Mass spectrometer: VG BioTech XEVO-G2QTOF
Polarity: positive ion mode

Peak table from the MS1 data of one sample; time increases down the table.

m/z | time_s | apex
509.230 | 396 | 6.7e2
502.278 | 396 | 3.6e2
530.305 | 396 | 3.3e2
184.986 | 396 | 2.9e2
431.223 | 396 | 2.5e2
546.263 | 396 | 2.5e2
415.226 | 396 | 4.8e2
580.295 | 396 | 3.7e2
485.255 | 396 | 3.4e2
130.966 | 396 | 1.8e2
110.019 | 397 | 2.9e2
530.319 | 397 | 1.4e2
545.263 | 397 | 6.3e2
470.268 | 397 | 4.1e2
139.988 | 397 | 1.7e2
377.177 | 397 | 7.3e2
423.284 | 397 | 2.9e2
417.236 | 397 | 1.8e2
563.226 | 397 | 1.6e2
468.240 | 397 | 1.6e2
465.228 | 398 | 3.8e2
487.285 | 398 | 3.4e2
294.194 | 398 | 1.9e2
133.100 | 398 | 1.7e2
608.343 | 398 | 1.7e2
503.265 | 398 | 1.6e2
550.336 | 398 | 1.6e2
470.259 | 398 | 7.0e2
507.218 | 398 | 5.5e2
514.305 | 398 | 2.5e2
954.529 | 398 | 2.2e2
295.225 | 398 | 1.8e2
139.112 | 398 | 1.5e2
147.931 | 398 | 1.5e2
158.003 | 399 | 5.7e2
434.244 | 399 | 3.5e2
533.225 | 399 | 2.2e2
293.209 | 399 | 1.9e2
455.262 | 399 | 1.8e2
437.259 | 399 | 1.4e2
486.287 | 399 | 7.1e2
454.276 | 399 | 5.0e2
488.306 | 399 | 4.3e2
284.171 | 399 | 3.3e2
241.196 | 399 | 3.3e2
581.290 | 399 | 2.5e2
359.173 | 399 | 1.9e2
601.207 | 399 | 1.5e2
545.257 | 400 | 6.0e2
467.236 | 400 | 3.9e2
378.184 | 400 | 2.3e2
603.324 | 400 | 1.4e2
235.207 | 401 | 4.6e2
616.372 | 401 | 2.1e2
767.382 | 401 | 3.3e2
161.131 | 401 | 2.1e2
109.102 | 401 | 1.8e2
149.929 | 401 | 1.4e2
455.283 | 404 | 5.1e2
387.268 | 404 | 3.6e2
514.320 | 404 | 2.9e2
533.324 | 404 | 2.4e2
299.171 | 405 | 3.2e2
169.978 | 405 | 1.5e2
501.313 | 405 | 1.4e2
127.038 | 406 | 5.8e2
548.314 | 406 | 2.6e2
546.316 | 406 | 1.5e2
541.220 | 407 | 6.8e2
151.148 | 407 | 5.1e2
249.058 | 407 | 3.9e2
441.314 | 407 | 2.2e2
197.097 | 407 | 1.8e2
145.048 | 407 | 1.6e2
955.528 | 407 | 1.4e2
454.262 | 409 | 7.1e2
454.276 | 409 | 4.5e2
634.359 | 409 | 3.5e2
971.512 | 409 | 3.5e2
311.206 | 409 | 3.1e2
543.238 | 409 | 2.2e2
407.284 | 409 | 2.2e2
158.965 | 409 | 1.8e2
417.250 | 409 | 1.8e2
311.199 | 411 | 5.7e2
691.383 | 411 | 2.3e2
407.296 | 411 | 2.0e2
304.119 | 413 | 5.0e2
530.305 | 413 | 4.6e2
498.253 | 413 | 3.5e2
991.583 | 413 | 1.9e2
287.145 | 413 | 1.6e2
171.099 | 413 | 1.6e2
515.233 | 414 | 6.0e2
996.515 | 414 | 5.9e2
211.113 | 414 | 3.8e2
526.243 | 414 | 3.6e2
284.105 | 414 | 3.1e2
921.509 | 414 | 2.9e2
958.520 | 414 | 2.6e2
155.085 | 414 | 1.8e2
993.506 | 416 | 8.0e2
247.147 | 416 | 8.0e2
472.270 | 416 | 6.8e2
991.558 | 416 | 5.4e2
107.085 | 416 | 4.7e2
990.564 | 416 | 3.9e2
282.605 | 416 | 3.1e2
989.521 | 416 | 1.6e2
676.268 | 419 | 6.2e2
284.606 | 419 | 5.0e2
266.631 | 419 | 4.5e2
565.212 | 419 | 2.9e2
531.310 | 419 | 1.5e2
675.266 | 420 | 7.6e2
689.346 | 420 | 3.5e2
111.523 | 420 | 1.4e2
283.611 | 421 | 5.4e2
958.559 | 421 | 4.4e2
513.270 | 421 | 3.3e2
309.186 | 421 | 3.2e2
417.240 | 422 | 5.8e2
130.007 | 422 | 3.4e2
996.472 | 422 | 2.0e2
130.967 | 422 | 1.5e2
473.293 | 422 | 1.3e2
169.975 | 422 | 1.3e2
443.316 | 423 | 1.7e2
183.139 | 423 | 1.7e2
199.167 | 423 | 1.6e2
135.077 | 424 | 1.7e2
505.291 | 425 | 2.7e2
184.985 | 425 | 2.4e2
293.214 | 425 | 1.5e2
121.101 | 425 | 1.4e2
530.311 | 426 | 6.0e2
158.004 | 426 | 3.7e2
158.961 | 426 | 3.6e2
90.507 | 426 | 2.2e2
110.019 | 426 | 1.9e2
147.932 | 426 | 1.6e2
214.088 | 426 | 1.5e2
993.474 | 426 | 1.4e2
495.265 | 426 | 1.3e2
502.281 | 427 | 4.7e2
529.244 | 427 | 2.4e2
972.533 | 427 | 2.0e2
488.267 | 427 | 1.9e2
523.225 | 427 | 1.5e2
182.983 | 427 | 1.3e2
293.207 | 427 | 1.3e2
311.200 | 428 | 7.3e2
268.175 | 428 | 5.8e2
170.087 | 428 | 2.1e2
507.227 | 428 | 1.7e2
151.075 | 428 | 1.2e2
523.205 | 428 | 3.6e2
449.222 | 428 | 3.2e2
1011.466 | 428 | 2.6e2
203.182 | 428 | 2.1e2
183.136 | 428 | 1.9e2
171.149 | 428 | 1.4e2
293.188 | 429 | 2.3e2
102.013 | 429 | 2.1e2
486.295 | 429 | 1.5e2
465.236 | 429 | 1.5e2
221.188 | 429 | 1.5e2
971.523 | 429 | 1.3e2
527.244 | 430 | 8.0e2
1013.492 | 430 | 3.3e2
436.254 | 430 | 7.4e2
472.278 | 430 | 6.0e2
488.308 | 430 | 5.0e2
139.990 | 430 | 2.4e2
511.258 | 430 | 1.3e2
312.208 | 430 | 1.3e2
506.314 | 431 | 8.3e2
1015.516 | 431 | 7.2e2
534.347 | 431 | 7.0e2
507.312 | 431 | 5.9e2
528.243 | 431 | 4.5e2
1016.543 | 431 | 2.3e2
583.225 | 431 | 1.8e2
141.982 | 431 | 1.4e2
941.538 | 431 | 1.3e2
636.353 | 431 | 1.3e2
976.586 | 432 | 2.1e2
417.241 | 433 | 7.7e2
416.240 | 433 | 6.0e2
509.214 | 433 | 4.0e2
995.490 | 433 | 3.5e2
957.537 | 433 | 2.4e2
142.123 | 433 | 2.1e2
423.292 | 433 | 1.7e2
263.140 | 435 | 4.6e2
295.206 | 435 | 4.5e2
491.242 | 435 | 3.5e2
512.298 | 435 | 2.8e2
186.982 | 435 | 1.3e2
956.559 | 437 | 4.8e2
